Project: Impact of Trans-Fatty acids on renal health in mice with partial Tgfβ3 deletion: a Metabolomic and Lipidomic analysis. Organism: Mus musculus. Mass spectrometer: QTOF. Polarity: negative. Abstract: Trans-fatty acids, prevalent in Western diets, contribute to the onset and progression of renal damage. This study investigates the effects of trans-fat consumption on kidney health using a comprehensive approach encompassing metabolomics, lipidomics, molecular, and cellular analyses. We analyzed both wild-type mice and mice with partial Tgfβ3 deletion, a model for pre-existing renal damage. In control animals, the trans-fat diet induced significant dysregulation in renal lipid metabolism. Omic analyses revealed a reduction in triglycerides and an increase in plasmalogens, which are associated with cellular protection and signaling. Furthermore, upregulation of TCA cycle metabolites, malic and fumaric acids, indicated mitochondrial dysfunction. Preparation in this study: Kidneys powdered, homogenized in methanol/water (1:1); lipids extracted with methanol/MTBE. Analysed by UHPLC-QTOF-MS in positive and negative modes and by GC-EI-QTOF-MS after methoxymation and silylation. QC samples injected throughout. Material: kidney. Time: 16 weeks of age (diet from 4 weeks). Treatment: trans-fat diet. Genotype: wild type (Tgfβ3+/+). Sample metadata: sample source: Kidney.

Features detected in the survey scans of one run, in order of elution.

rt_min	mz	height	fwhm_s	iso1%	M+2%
5.74	221.972	1.6e3	59	-	-
5.86	467.319	1.2e3	14	-	-
5.91	340.855	1.2e3	37	-	-
5.99	244.972	1.8e3	429	-	-
6.01	144.869	1.0e3	62	-	-
6.04	479.321	9.8e2	14	-	-
6.06	122.931	1.1e3	14	-	-
6.08	430.007	3.0e3	489	-	-
6.11	235.926	2.4e3	22	-	-
6.11	283.009	1.3e3	213	-	-
6.11	377.950	9.9e2	100	-	-
6.11	236.968	9.9e2	40	-	-
6.13	118.943	1.4e3	275	-	-
6.14	187.887	1.1e3	189	-	-
6.21	190.888	1.1e3	72	-	-
6.21	340.850	1.0e3	13	-	-
6.24	419.240	2.8e3	12	26	-
6.24	147.893	1.2e3	212	-	-
6.24	417.243	1.1e3	17	-	-
6.24	591.121	9.9e2	13	-	-
6.26	445.239	3.0e3	13	28	-
6.26	546.122	2.2e3	12	35	-
6.26	622.249	1.7e3	10	44	-
6.26	446.194	1.2e3	17	-	-
6.26	565.096	1.1e3	11	-	-
6.26	692.056	1.1e3	14	-	-
6.28	283.265	3.0e3	14	26	-
6.28	353.857	1.1e3	102	-	-
6.29	385.203	1.2e3	18	-	-
6.29	431.260	1.1e3	14	-	-
6.31	196.970	1.3e3	234	-	-
6.43	577.086	1.7e3	396	-	-
6.43	340.855	1.0e3	16	-	-
6.46	292.980	1.4e3	53	-	-
6.48	292.987	1.1e3	7	-	-
6.51	235.926	2.4e3	13	-	-
6.51	198.966	2.1e3	443	-	-
6.51	184.888	1.0e3	21	-	-
6.56	368.006	1.2e3	265	-	-
6.58	180.917	1.6e3	103	-	-
6.59	429.048	3.2e3	444	-	-
6.61	119.010	1.6e3	9	-	-
6.61	266.969	1.1e3	32	-	-
6.66	327.185	1.2e3	233	-	-
6.73	310.985	1.2e3	26	-	-
6.76	221.972	1.5e3	5	-	-
6.76	336.989	1.1e3	489	-	-
6.76	151.896	1.0e3	47	-	-
6.79	151.923	2.1e3	479	-	-
6.79	207.976	1.3e3	114	-	-
6.81	327.965	1.1e3	21	-	-
6.81	672.027	1.0e3	314	-	-
6.81	158.940	9.9e2	49	-	-
6.84	651.104	1.7e3	343	-	-
6.84	340.852	9.9e2	26	-	-
6.88	235.926	2.3e3	12	-	-
6.91	414.005	1.1e3	155	-	-
6.93	299.025	1.1e3	34	-	-
6.98	292.979	1.2e3	8	-	-
6.98	178.912	9.9e2	74	-	-
6.99	431.007	1.3e3	504	-	-
7.01	176.979	1.6e3	154	-	-
7.03	236.968	9.9e2	18	-	-
7.04	327.962	1.1e3	19	-	-
7.08	292.982	1.3e3	18	-	-
7.08	195.913	1.2e3	343	-	-
7.08	420.842	1.2e3	10	-	-
7.09	433.967	1.2e3	453	-	-
7.19	521.774	1.4e3	703	-	-
7.19	326.831	1.1e3	17	-	-
7.19	310.986	1.1e3	9	-	-
7.21	132.941	1.1e3	248	-	-
7.21	461.004	1.1e3	136	-	-
7.23	119.010	1.4e3	37	-	-
7.29	256.934	1.4e3	121	-	-
7.34	430.047	1.4e3	180	-	-
7.36	746.046	1.3e3	167	-	-
7.36	192.932	9.9e2	20	-	-
7.48	340.854	1.0e3	58	-	-
7.49	726.117	1.4e3	128	-	-
7.49	371.006	1.1e3	371	-	-
7.51	225.003	1.4e3	333	-	-
7.54	437.815	1.6e3	583	-	-
7.56	310.985	1.2e3	12	-	-
7.59	119.010	1.3e3	10	-	-
7.59	311.039	1.2e3	126	-	-
7.59	326.835	9.9e2	28	-	-
7.61	432.005	1.0e3	420	-	-
7.63	327.034	1.0e3	510	-	-
7.66	386.984	1.7e3	283	-	-
7.66	255.944	1.1e3	135	-	-
7.69	699.124	1.0e3	176	-	-
7.73	596.011	1.7e3	258	-	-
7.74	235.926	2.6e3	27	-	-
7.76	280.984	1.2e3	192	-	-
7.78	238.980	1.0e3	141	-	-
7.86	193.030	1.4e3	137	-	-
7.91	285.928	1.1e3	294	-	-
7.96	207.977	1.3e3	45	-	-
7.96	398.034	1.1e3	364	-	-
7.98	281.967	2.1e3	184	-	-
7.99	503.067	2.1e3	419	-	-
7.99	350.860	1.0e3	22	-	-
8.01	725.122	1.8e3	174	-	-
8.03	456.008	1.2e3	409	-	-
8.04	162.951	1.1e3	68	-	-
8.08	340.856	1.0e3	37	-	-
8.09	221.975	1.7e3	64	-	-
8.11	280.984	1.1e3	41	-	-
8.14	283.009	1.2e3	63	-	-
8.14	266.969	1.1e3	33	-	-
8.16	382.989	1.0e3	386	-	-
8.18	258.916	1.7e3	412	-	-
8.18	236.968	1.2e3	115	-	-
8.18	150.964	1.1e3	483	-	-
8.18	292.990	1.1e3	13	-	-
8.19	282.011	2.0e3	423	-	-
8.19	256.953	1.5e3	117	-	-
8.19	325.006	1.1e3	193	-	-
8.21	329.959	1.7e3	133	-	-
8.21	292.980	1.3e3	32	-	-
8.23	235.926	2.3e3	8	-	-
8.26	181.927	2.9e3	251	-	-
8.26	119.010	1.5e3	24	-	-
8.29	218.884	1.3e3	9	-	-
8.33	308.859	1.3e3	93	-	-
8.38	304.912	2.2e3	525	-	-
8.41	533.023	3.4e3	512	-	-
8.41	402.976	1.3e3	207	-	-
8.43	740.025	9.9e2	353	-	-
8.43	353.856	9.9e2	42	-	-
8.44	745.049	1.0e3	187	-	-
8.44	395.983	9.7e2	294	-	-
8.46	284.987	9.9e2	119	-	-
8.49	182.898	1.6e3	476	-	-
8.54	75.004	1.0e3	23	-	-
8.58	236.950	1.9e3	395	-	-
8.61	461.998	1.0e3	145	-	-
8.64	432.005	9.9e2	71	-	-
8.66	757.076	1.3e3	175	-	-
8.68	727.117	1.1e3	172	-	-
8.68	387.975	9.8e2	44	-	-
8.69	327.967	9.9e2	6	-	-
8.74	804.069	1.0e3	118	-	-
8.78	670.030	1.4e3	327	-	-
8.78	202.930	1.3e3	96	-	-
8.79	355.988	2.4e3	495	-	-
8.81	253.999	1.1e3	38	-	-
8.83	256.935	1.6e3	115	-	-
8.84	460.002	3.3e3	512	-	-
8.84	342.843	1.0e3	14	-	-
8.88	357.028	2.3e3	442	-	-
8.91	330.954	2.1e3	151	-	-
8.91	292.979	1.2e3	27	-	-
8.93	235.925	2.8e3	9	-	-
8.93	218.884	1.5e3	38	-	-
8.93	330.976	1.2e3	53	-	-
8.94	956.985	2.0e3	15	74	-
8.94	598.009	1.0e3	141	-	-
8.96	221.975	1.4e3	14	-	-
8.96	218.981	1.0e3	22	-	-
8.98	400.973	1.3e3	239	-	-
8.98	597.012	1.0e3	164	-	-
8.99	327.966	1.0e3	20	-	-
9.01	521.993	2.4e3	246	44	-
9.03	307.969	1.1e3	215	-	-
9.04	225.917	2.0e3	181	-	-
9.08	301.933	1.8e3	112	-	-
9.11	371.006	1.1e3	84	-	-
9.13	180.917	2.1e3	149	-	-
9.13	401.975	1.3e3	299	-	-
9.14	451.970	1.5e3	180	-	-
9.16	237.020	1.5e3	252	-	-
9.16	162.839	9.7e2	74	-	-
9.18	221.975	1.4e3	10	-	-
9.18	183.923	1.0e3	29	-	-
9.19	376.951	1.5e3	152	-	-
9.19	726.115	1.1e3	49	-	-
9.19	283.009	1.1e3	15	-	-
9.21	448.977	1.7e3	261	-	-
9.21	377.950	1.0e3	135	-	-
9.21	504.066	9.8e2	118	-	-
9.23	534.021	2.5e3	469	-	-
9.23	292.981	1.0e3	14	-	-
9.24	449.972	2.0e3	186	-	-
9.26	467.917	1.0e3	198	-	-
9.26	133.911	9.7e2	91	-	-
9.29	792.493	1.4e3	9	45	-
9.29	523.990	1.3e3	112	-	-
9.31	948.992	2.2e3	6	115	-
9.31	971.993	1.0e3	6	-	-
9.38	262.859	3.0e3	781	-	-
9.39	708.187	1.3e3	13	-	-
9.39	269.131	1.2e3	57	-	-
9.39	694.200	1.1e3	10	-	-
9.39	278.853	1.0e3	45	-	-
9.41	930.941	3.1e3	126	-	-
9.41	667.180	2.3e3	13	52	44
9.41	531.239	2.3e3	14	27	44
9.41	916.624	2.2e3	12	63	-
9.41	529.238	2.0e3	11	-	-
9.41	495.324	1.6e3	12	-	-
9.41	350.862	1.1e3	105	-	-
9.41	707.188	1.1e3	12	-	-
9.41	574.281	1.1e3	18	-	-
9.43	887.671	2.4e3	11	72	21
9.43	528.239	1.7e3	13	-	-
9.43	560.215	1.7e3	18	-	-
9.43	552.268	1.4e3	18	39	47
9.43	308.859	1.2e3	77	-	-
9.43	611.320	1.2e3	15	-	-
9.43	299.025	1.2e3	157	-	-
9.43	530.239	1.1e3	13	-	-
9.44	564.252	1.6e3	24	41	-
9.44	525.239	1.2e3	10	-	-
9.44	906.596	1.1e3	14	73	69
9.44	546.190	1.0e3	10	-	-
9.46	569.248	3.1e3	20	23	-
9.46	562.297	1.3e3	14	41	-
9.46	706.187	1.3e3	11	-	-
9.48	426.968	1.1e3	36	-	-
9.53	895.946	1.1e3	214	-	-
9.53	171.876	1.1e3	96	-	-
9.58	353.857	1.1e3	21	-	-
9.59	280.984	1.4e3	32	-	-
9.64	920.595	2.3e3	19	58	-
9.64	874.590	9.9e2	17	-	-
9.73	152.899	1.4e3	113	-	-
9.74	340.856	1.0e3	147	-	-
9.78	207.975	1.2e3	78	-	-
9.79	331.028	1.0e3	128	-	-
9.79	726.112	1.0e3	142	-	-
9.86	326.832	1.0e3	34	-	-
9.88	226.998	2.9e3	169	-	-
9.94	183.010	1.1e3	61	-	-
9.94	327.034	9.8e2	164	-	-
9.96	746.046	1.2e3	260	-	-
9.99	671.030	1.0e3	257	-	-
10.04	357.028	2.2e3	181	-	-
10.04	255.942	1.4e3	37	-	-
10.04	725.122	1.3e3	139	-	-
10.04	504.065	1.0e3	171	-	-
10.06	366.907	1.3e3	153	-	-
10.06	745.049	1.0e3	238	-	-
10.08	327.185	1.1e3	62	-	-
10.09	280.984	1.4e3	35	-	-
10.09	353.859	1.2e3	150	-	-
10.11	119.010	1.2e3	26	-	-
10.13	184.888	1.1e3	78	-	-
10.14	568.262	1.9e3	14	38	37
10.14	549.338	1.8e3	12	35	-
10.14	558.233	1.1e3	17	-	-
10.16	578.291	1.2e3	13	-	-
10.18	235.926	2.7e3	9	-	-
10.19	221.975	1.5e3	38	-	-
10.23	403.048	1.3e3	198	-	-
10.24	256.012	1.0e3	129	-	-
10.26	131.897	1.3e3	94	-	-
10.26	504.028	1.0e3	179	-	-
10.33	188.934	1.3e3	97	-	-
10.34	292.980	1.4e3	88	-	-
10.38	283.008	1.2e3	221	-	-
10.39	744.048	1.7e3	264	-	-
10.39	300.937	1.4e3	206	-	-
10.43	433.968	1.0e3	95	-	-
10.44	799.141	1.6e3	185	-	-
10.48	243.890	9.7e2	302	-	-
10.49	183.923	1.3e3	248	-	-
10.56	794.509	2.1e3	13	49	-
10.56	1084.662	1.7e3	12	61	-
10.58	431.005	1.3e3	197	-	-
10.59	429.048	3.2e3	176	-	-
10.59	1038.656	1.7e3	13	54	-
10.59	383.353	1.1e3	24	-	-
10.61	207.920	1.3e3	124	-	-
10.61	327.966	1.1e3	44	-	-
10.64	256.953	1.3e3	24	-	-
10.66	237.020	1.4e3	229	-	-
10.68	402.976	1.3e3	247	-	-
10.68	1225.742	1.0e3	12	68	-
10.69	651.104	1.3e3	175	-	-
10.69	325.006	9.8e2	172	-	-
10.74	218.884	1.6e3	27	-	-
10.79	221.975	1.6e3	18	-	-
10.79	801.131	1.2e3	247	-	-
10.81	296.992	1.6e3	286	-	-
10.81	322.889	1.1e3	6	-	-
10.84	876.605	2.1e3	15	63	-
10.84	281.967	1.8e3	96	-	-
10.84	266.970	1.1e3	32	-	-
10.86	719.535	3.2e3	25	45	-
10.86	193.030	1.3e3	218	-	-
10.86	119.010	1.2e3	14	-	-
10.88	742.547	1.4e3	13	68	-
10.88	401.975	1.4e3	255	-	-
10.88	350.863	1.2e3	39	-	-
10.89	819.068	1.5e3	257	-	-
10.89	308.860	1.2e3	21	-	-
10.94	800.129	1.3e3	287	-	-
10.96	158.979	3.0e3	521	-	-
10.96	180.917	2.3e3	248	-	-
10.96	820.064	1.8e3	215	-	-
10.96	239.907	1.5e3	7	-	-
10.96	322.886	1.2e3	92	-	-
10.98	207.975	1.1e3	6	-	-
10.99	329.959	1.8e3	187	-	-
11.03	670.030	1.6e3	263	-	-
11.03	239.904	1.4e3	23	-	-
11.09	865.502	1.3e3	29	59	-
11.09	284.987	1.0e3	170	-	-
11.11	222.974	1.0e3	29	-	-
11.13	1022.662	1.3e3	14	69	-
11.13	846.500	1.1e3	20	-	-
11.14	522.993	1.3e3	170	-	-
11.14	243.890	9.9e2	52	-	-
11.18	221.970	1.8e3	10	-	-
11.18	239.907	1.4e3	8	-	-
11.19	413.004	2.7e3	263	-	-
11.19	221.975	1.8e3	11	-	-
11.21	821.064	1.0e3	187	-	-
11.26	817.502	2.5e3	37	59	-
11.26	292.981	1.2e3	20	-	-
11.26	207.976	1.2e3	86	-	-
11.28	350.859	1.1e3	21	-	-
11.28	461.004	1.1e3	140	-	-
11.29	841.502	1.4e3	22	-	-
11.29	248.964	1.1e3	21	-	-
11.31	375.844	1.5e3	368	-	-
11.33	769.503	3.1e3	50	45	-
11.33	890.472	1.9e3	31	-	-
11.33	131.951	1.3e3	157	-	-
11.33	892.481	1.1e3	24	-	-
11.34	685.529	2.0e3	30	46	-
11.34	368.006	1.4e3	253	-	-
11.36	221.974	1.9e3	27	-	-
11.36	876.496	1.2e3	27	-	-
11.36	158.939	9.8e2	20	-	-
11.38	891.479	2.5e3	25	-	-
11.38	959.528	1.3e3	17	89	-
11.38	974.601	1.1e3	11	-	-
11.39	793.502	2.4e3	28	56	-
11.39	394.892	1.2e3	254	-	-
11.39	860.613	1.1e3	21	-	-
11.41	813.537	2.9e3	32	57	-
11.41	748.560	1.1e3	45	-	-
11.43	239.905	1.5e3	139	-	-
11.43	144.959	1.0e3	283	-	-
11.48	266.970	1.2e3	48	-	-
11.48	207.974	9.9e2	14	-	-
11.49	503.067	1.9e3	234	-	-
11.49	760.559	1.5e3	13	-	-
11.49	152.898	1.2e3	11	-	-
11.49	162.839	1.0e3	112	-	-
11.51	292.985	1.2e3	17	-	-
11.51	395.983	1.1e3	257	-	-
11.53	518.037	1.4e3	285	-	-
11.53	211.021	1.2e3	131	-	-
11.58	292.979	1.4e3	9	-	-
11.58	554.480	1.1e3	12	-	-
11.59	225.004	1.0e3	68	-	-
11.61	765.576	1.3e3	22	-	-
11.61	832.092	9.8e2	210	-	-
11.63	430.007	3.0e3	253	-	-
11.63	103.950	1.1e3	73	-	-
11.64	433.969	1.0e3	53	-	-
11.66	420.845	2.0e3	276	-	-
11.66	308.860	9.9e2	48	-	-
11.68	426.891	1.5e3	301	-	-
11.68	129.868	1.1e3	32	-	-
11.68	855.503	1.1e3	19	-	-
11.68	288.936	9.7e2	354	-	-
11.69	376.951	1.6e3	168	-	-
11.73	192.931	1.1e3	234	-	-
11.74	818.067	1.9e3	241	-	-
11.74	281.967	1.8e3	83	-	-
11.74	406.861	1.5e3	297	-	-
11.74	387.978	1.0e3	66	-	-
11.76	449.972	2.4e3	240	38	-
11.76	282.011	1.9e3	222	-	-
11.78	430.047	1.3e3	173	-	-
11.79	878.088	1.5e3	212	-	-
11.79	256.952	1.1e3	18	-	-
11.81	236.969	1.3e3	60	-	-
11.83	763.561	1.3e3	21	-	-
11.86	371.958	1.3e3	140	-	-
11.86	222.972	1.0e3	65	-	-
11.89	152.899	1.2e3	34	-	-
11.89	309.858	9.7e2	67	-	-
11.91	178.912	1.1e3	246	-	-
11.91	225.004	1.0e3	28	-	-
11.94	355.988	2.5e3	254	-	-
11.96	181.926	2.8e3	247	-	-
11.96	330.954	2.7e3	218	-	-
11.98	255.943	1.6e3	157	-	-
12.01	366.907	1.1e3	203	-	-
12.04	577.086	1.4e3	232	-	-
12.04	292.981	1.4e3	13	-	-
12.06	521.992	2.9e3	246	-	-
12.06	295.993	2.9e3	289	-	-
12.09	448.976	1.9e3	245	-	-
